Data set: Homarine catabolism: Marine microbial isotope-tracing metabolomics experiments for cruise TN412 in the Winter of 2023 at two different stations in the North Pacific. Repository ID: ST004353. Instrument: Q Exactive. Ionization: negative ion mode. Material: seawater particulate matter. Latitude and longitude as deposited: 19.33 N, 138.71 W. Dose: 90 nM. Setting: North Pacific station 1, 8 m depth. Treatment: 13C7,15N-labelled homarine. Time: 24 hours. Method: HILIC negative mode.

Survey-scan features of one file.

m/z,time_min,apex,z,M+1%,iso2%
61.026,14.78,6.4e4,-,-,-
328.925,14.78,5.0e4,-,-,-
120.971,14.78,4.7e4,-,-,-
288.887,14.78,3.5e4,-,-,-
344.853,14.78,3.1e4,-,-,-
154.947,14.78,3.0e4,-,-,-
74.993,14.80,1.0e5,-,-,-
212.017,14.80,4.6e4,-,-,-
138.940,14.80,3.0e4,-,-,-
140.965,14.84,7.9e4,-,-,-
190.918,14.84,3.5e4,-,-,-
178.934,14.84,1.8e4,-,-,-
99.925,14.86,8.7e4,-,-,-
129.055,14.86,4.9e4,-,-,-
151.039,14.86,4.1e4,-,-,-
144.975,14.86,3.9e4,-,-,-
322.862,14.86,2.4e4,-,-,-
194.952,14.88,3.4e4,-,-,-
95.975,14.88,2.9e4,-,-,-
172.970,14.91,5.7e4,-,-,-
212.132,14.91,4.5e4,-,-,-
314.886,14.91,3.7e4,-,-,-
223.046,14.92,7.1e4,-,-,-
91.029,14.94,9.0e4,-,-,-
339.905,14.94,2.6e4,-,-,-
158.934,14.95,1.8e5,-,-,-
152.917,14.95,1.6e5,-,-,-
192.910,14.95,8.4e4,-,-,-
114.933,14.95,6.4e4,-,-,-
168.981,14.97,1.3e5,-,-,-
238.891,14.97,9.9e4,-,-,-
218.905,14.99,1.1e5,-,-,-
137.940,14.99,1.1e5,-,-,-
283.265,15.37,2.2e5,-,-,-
91.021,15.37,2.1e5,-,-,-
143.107,15.37,1.6e5,-,-,-
254.894,15.40,1.5e5,-,-,-
236.884,15.42,2.1e5,-,-,-
205.159,15.42,1.6e5,-,-,-
276.842,15.45,1.7e5,-,-,-
